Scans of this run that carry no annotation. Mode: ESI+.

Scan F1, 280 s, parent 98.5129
strong (>30%): 87.0048 96.0098
medium (5-30%): 81.9385 86.0045 87.0407 94.0286 95.0124 96.1262 97.0104

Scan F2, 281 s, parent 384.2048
strong (>30%): 384.2051
medium (5-30%): 89.0613 133.0853 144.0761 166.0914 381.7007 382.2076
weak (<5%): 131.0059 177.1098 202.1042 210.1183 278.9225 309.2001 373.7207

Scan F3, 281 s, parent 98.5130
strong (>30%): 87.0044 96.0117
medium (5-30%): 89.9654 90.9487 95.0157 97.0086

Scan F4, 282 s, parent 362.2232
strong (>30%): 80.0551 89.0606 133.0864 177.1103
medium (5-30%): 102.0694 124.0828 155.0991 164.1054 178.1169 182.9503 190.1182 191.0030 224.0444 333.9683

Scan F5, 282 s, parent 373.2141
strong (>30%): 89.0593 129.0564 133.0859 144.0786 177.1152
medium (5-30%): 145.9638 155.1023 164.9593 178.1149 185.1151 199.1311 216.0107 305.6911 349.0075

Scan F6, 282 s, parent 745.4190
strong (>30%): 745.4171
weak (<5%): 140.9104 147.0561 168.9237 187.0776 212.1105 366.4184 476.8873 517.2936 633.0046 683.9275 741.4601 742.3766 742.4663

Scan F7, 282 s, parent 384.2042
strong (>30%): 384.2047
medium (5-30%): 131.0075 157.0173 181.0999 188.1028 199.0969 238.0989 242.1232 265.8842 279.8554 282.9207 308.9626 312.9445 382.1898

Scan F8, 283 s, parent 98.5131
strong (>30%): 87.0045 96.0103
medium (5-30%): 77.9997 87.0755 97.0103
weak (<5%): 90.9527

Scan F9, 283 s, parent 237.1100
strong (>30%): 123.0419 177.0014 237.1134
medium (5-30%): 81.0713 100.0512 118.0783 123.0741 149.0125 165.0894 169.9502 194.9865 201.0330 203.1340 203.8863

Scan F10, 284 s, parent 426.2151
strong (>30%): 426.2152
medium (5-30%): 89.0614 133.0860 415.2247 423.7106
weak (<5%): 111.0445 199.0968 208.1103 252.1266 261.1317 296.1536 393.2074 415.7208 424.2142

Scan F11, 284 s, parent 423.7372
strong (>30%): 89.0601 133.0854 296.1630 377.0235 393.2034 401.1907 415.2257
medium (5-30%): 166.0903 177.1169 205.0916 233.0697 304.1371 318.1659 331.1724

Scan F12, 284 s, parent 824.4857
strong (>30%): 807.4537 824.4868
medium (5-30%): 87.0466 89.0644 155.0681 175.0981 339.9437 439.2909 555.4135 569.9729 808.4657 810.4675 821.8792 821.9999

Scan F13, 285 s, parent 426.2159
strong (>30%): 426.2166
medium (5-30%): 86.0987 89.0620 131.0036 139.0775 194.9473 223.1561 295.0416 299.0135 308.0592 310.9890 328.9725 423.2048 423.7068

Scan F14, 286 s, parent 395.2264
strong (>30%): 89.0620 133.0864 144.0764 177.1153 393.2962
medium (5-30%): 80.0547 102.0674 155.0997 166.0890 166.1004 188.1045 210.1159 221.1368 347.1768

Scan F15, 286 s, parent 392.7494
strong (>30%): 89.0604 133.0859 144.0789 177.1146
medium (5-30%): 153.0256 155.0997 166.0917 195.1221 199.1243 210.1135 254.1499 283.1941 357.0956 372.3618

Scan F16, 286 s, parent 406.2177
strong (>30%): 406.2186
medium (5-30%): 89.0602 133.0854 177.1136 188.1005 195.1054 210.1168 232.1288 279.0478 320.2040 382.0058 396.7359 403.7095 404.2144

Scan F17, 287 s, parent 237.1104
strong (>30%): 237.1132
medium (5-30%): 100.9718 123.0435 154.1226 155.0404 155.9777 162.8547 164.9870 182.9590 186.9213 192.9822 204.9987 228.1206 233.7767

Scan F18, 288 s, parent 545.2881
strong (>30%): 542.2801 545.2851
medium (5-30%): 89.0612 133.0885 177.1151 189.0431 251.0751 261.1343 498.4953 507.5041 534.2950 534.8002 542.7807 543.2833

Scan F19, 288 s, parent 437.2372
strong (>30%): 89.0609 230.1139
medium (5-30%): 87.0435 99.0462 133.0888 134.0927 144.0751 177.1108 207.0536 208.1082 239.1568 275.1423 393.2081 437.2347

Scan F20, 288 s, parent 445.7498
strong (>30%): 89.0609 133.0864 437.2334
medium (5-30%): 99.0457 111.0425 125.0602 274.1405 347.1644 349.1809 357.9495 359.3243 426.2530 437.7312 443.1540

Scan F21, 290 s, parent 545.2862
strong (>30%): 89.0608 133.0881 177.1118 498.4866 526.5041 542.2756 545.2891
medium (5-30%): 81.0331 146.9762 196.1188 305.1583 463.2482 507.4973 543.2714

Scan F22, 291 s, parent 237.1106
strong (>30%): 123.0415 237.1082
medium (5-30%): 83.0861 101.0945 122.0330 123.0784 128.0562 131.0017 134.0961 149.9595 177.0044 179.9187 195.0042 208.0030

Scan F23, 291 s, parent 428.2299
strong (>30%): 428.2321
medium (5-30%): 89.0612 133.0847 166.0899 223.1308 240.1090 295.1155 312.9503 348.9215 356.9454 417.2481 425.7217 426.2250 426.7150

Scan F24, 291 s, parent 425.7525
strong (>30%): 89.0624 133.0874 144.0775 166.0904 177.1141 188.1048
medium (5-30%): 87.0458 122.0624 130.9991 232.1293 283.1818 312.9563 406.7509 417.2401

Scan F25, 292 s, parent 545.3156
strong (>30%): 89.0616 133.0863 177.1127 239.1503
medium (5-30%): 87.0428 113.0530 137.0589 175.0947 195.1248 233.0767 331.1769 371.2288 498.4957 526.5147

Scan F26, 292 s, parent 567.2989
strong (>30%): 564.2911 567.2972
medium (5-30%): 89.0599 133.0877 177.1122 217.1041 261.1313 349.1767 393.2119 437.2300 556.3115 556.8066 564.7861 565.2982

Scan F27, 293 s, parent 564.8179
strong (>30%): 89.0615 133.0856 437.2386 556.3044 556.7998
medium (5-30%): 87.0450 131.0732 177.1162 217.1072 243.1267 305.1556 331.1727 545.3124 557.3044

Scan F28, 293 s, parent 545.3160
strong (>30%): 89.0594 133.0846 177.1078 507.4927 526.4992
medium (5-30%): 199.1005 221.1416 228.1254 239.1472 283.1786 375.2025 498.4897 526.9954 542.2776

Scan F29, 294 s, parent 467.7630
strong (>30%): 89.0615 107.0689 133.0876 177.1122 274.1403 284.1145 309.1081 361.4135 363.2038 393.2023 409.0368 438.3794 445.2155 459.7485

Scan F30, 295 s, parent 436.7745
strong (>30%): 89.0599 133.0860 155.1004 166.0896 177.1161
medium (5-30%): 151.0449 188.1093 221.1373 223.0451 232.1426 254.1423 312.9415 354.8963 418.8607

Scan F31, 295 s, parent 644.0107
strong (>30%): 597.7980 644.0095
medium (5-30%): 133.0889 158.9316 235.0623 418.8569 425.3396 475.8082 537.9124 554.9529 566.8243 604.9060 611.8302 619.3020

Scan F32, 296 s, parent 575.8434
strong (>30%): 87.0456 89.0612 133.0867 481.2659
medium (5-30%): 177.1143 239.1508 243.1214 350.1807 371.2127 393.2111 420.2287 437.2367 526.5090 527.0181

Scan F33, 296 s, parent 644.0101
strong (>30%): 597.7963 644.0054
medium (5-30%): 127.0413 251.0777 393.9191 407.9401 436.8630 487.2288 514.4164 608.8453 620.3039 625.2693 632.8316 641.3359

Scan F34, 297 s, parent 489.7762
strong (>30%): 89.0597 103.0397 133.0858 194.1075 230.1168 233.0727 274.1332 333.8035 349.1904 362.1927 423.9892 442.4062 470.7868 471.2734

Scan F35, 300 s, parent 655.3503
strong (>30%): 652.3444 655.3510
medium (5-30%): 89.0610 133.0857 173.0794 217.1064 239.1496 261.1323 630.3279 644.3503 644.8523 645.3624 652.8475 653.3445

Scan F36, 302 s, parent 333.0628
strong (>30%): 149.0590 333.0613
medium (5-30%): 98.9755 148.8569 161.0597 195.0579 201.0208 203.0307 205.0809 212.0973 251.8253 253.8785 258.0158 313.9182

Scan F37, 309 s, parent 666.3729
strong (>30%): 87.0463 89.0614 133.0859 221.1370 481.2653 525.2874
medium (5-30%): 166.0904 177.1152 224.9613 283.1788 305.1630 331.2676 393.2218 517.0482

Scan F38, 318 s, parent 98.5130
strong (>30%): 87.0050 88.0060 96.0097
medium (5-30%): 79.0184 88.0251

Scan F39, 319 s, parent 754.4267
strong (>30%): 89.0609 133.0862 177.1132 349.1797
medium (5-30%): 87.0460 134.0952 243.1250 331.1713 349.3117 393.2054 437.2313 463.2512 525.2917 743.4227

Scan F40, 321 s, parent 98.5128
strong (>30%): 87.0050 96.0092
medium (5-30%): 78.0003 80.9784 88.0055 90.9474 97.0100

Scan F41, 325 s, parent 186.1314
strong (>30%): 127.0957 145.1047 163.1152 181.1267
medium (5-30%): 83.0875 89.0442 93.0383 116.9625 133.9771 145.9205 146.1022 164.1195 181.9484 186.1305

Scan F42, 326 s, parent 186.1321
strong (>30%): 145.1059 163.1159
medium (5-30%): 75.0251 84.9607 109.0638 127.0930 145.9295 163.9418 164.1208 165.1160 181.1273 181.9507 186.1324
weak (<5%): 146.1082

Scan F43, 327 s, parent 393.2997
strong (>30%): 393.2970
medium (5-30%): 149.0101 180.0428 207.0052 235.1247 289.1410 297.6770 303.9070 316.9175 321.1900 329.6831 336.3755 340.6756 348.9949

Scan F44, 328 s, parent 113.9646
strong (>30%): 90.9494 91.0023 91.9999 113.9647
medium (5-30%): 74.9761 81.9968 82.9957 83.9954 89.9513 100.0077 101.0101 103.0115 108.0169
weak (<5%): 87.0039

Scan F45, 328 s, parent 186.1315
strong (>30%): 145.1052 163.1169
medium (5-30%): 75.0271 97.0489 99.0630 127.0939 141.0558 141.9609 143.9173 145.9307 164.1173 164.9859 181.1259 186.1333

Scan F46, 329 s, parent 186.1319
strong (>30%): 163.1153
medium (5-30%): 75.0277 93.0363 127.0968 143.9152 145.1060 163.9435 164.1129 181.1275 186.1314
weak (<5%): 95.0132 128.0993 140.0101 148.9557

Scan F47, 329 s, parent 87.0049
strong (>30%): 77.0024
medium (5-30%): 84.5954

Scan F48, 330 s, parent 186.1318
strong (>30%): 163.1161
medium (5-30%): 75.0275 89.0419 93.0385 109.0652 127.0937 143.9202 145.1054 163.9427 164.1166 181.1268 181.9485 186.1310
weak (<5%): 143.9971

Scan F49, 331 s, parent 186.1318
strong (>30%): 163.1163
medium (5-30%): 127.0941 145.1061 164.1165 165.1217 181.1256 186.1313
weak (<5%): 84.9625 95.0174 99.0632 143.9174 145.9151 146.1092 181.9515

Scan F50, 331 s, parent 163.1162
strong (>30%): 116.9669 137.0581 145.0668 149.0651
medium (5-30%): 107.0687 110.0408 112.9803 113.9688 119.0460 122.9902 128.0594 131.0551 160.0663 163.1152

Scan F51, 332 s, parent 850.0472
strong (>30%): 807.9989 809.0172
medium (5-30%): 81.0354 272.9626 277.0901 309.0060 431.9661 554.9618 640.6708 711.6984 719.7341 744.7446 810.0009 847.2593

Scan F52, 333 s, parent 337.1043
strong (>30%): 337.1062
medium (5-30%): 131.0022 149.1326 156.8861 165.0512 168.9497 171.0328 177.0146 211.0068 222.0799 242.9395 272.0460 277.1664 335.2177

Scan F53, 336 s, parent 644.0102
strong (>30%): 89.0608 131.0731 133.0867 177.1125 644.0034
medium (5-30%): 87.0430 134.0904 137.0610 144.0786 195.1547 210.1187 283.1772 564.3771 641.5872

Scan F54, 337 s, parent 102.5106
strong (>30%): 79.0187 88.0242 97.0300
medium (5-30%): 87.9336
weak (<5%): 77.0142 85.0279 85.0534 89.0241 99.0279 100.0768

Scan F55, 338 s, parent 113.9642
strong (>30%): 91.0012 113.9650
medium (5-30%): 81.9985 82.9963 88.9558 89.9518 90.9481 91.9492 92.0010 98.0333 100.0102 100.9443 101.0062 109.0122

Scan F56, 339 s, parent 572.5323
strong (>30%): 526.5082
medium (5-30%): 168.1077 221.1490 276.8788 304.9364 333.9075 357.1713 375.2094 431.4764 446.2913 473.8621 527.0253 538.5333 554.0973

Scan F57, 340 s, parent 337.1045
strong (>30%): 337.1062
medium (5-30%): 131.0014 149.0072 149.0512 167.0034 187.9571 209.0321 269.9889 276.0742 281.1325 294.8864 308.0499 320.9515 335.1930

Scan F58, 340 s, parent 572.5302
strong (>30%): 526.5045 527.0104
medium (5-30%): 100.9947 171.0359 186.9823 239.0461 241.0672 280.9634 388.4440 390.8466 400.9349 529.2592 531.5082 543.5121

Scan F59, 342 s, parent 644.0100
strong (>30%): 87.0488 133.0866 393.2107 644.0063
medium (5-30%): 196.0909 306.9605 322.1149 351.6673 352.7972 371.2582 399.0665 405.9704 525.2965 622.0280

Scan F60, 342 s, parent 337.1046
strong (>30%): 337.1065
medium (5-30%): 139.0113 139.9223 139.9991 154.9702 210.0682 213.1062 246.9776 250.9860 253.0471 263.0373 274.9084 276.9005 313.2031

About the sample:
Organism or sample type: Mus musculus
Acquired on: maXis 4G
Preparation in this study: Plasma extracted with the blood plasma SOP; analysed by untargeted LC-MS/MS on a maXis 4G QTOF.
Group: germ-free mouse
Data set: Nobel twin study blood plasma
Accession: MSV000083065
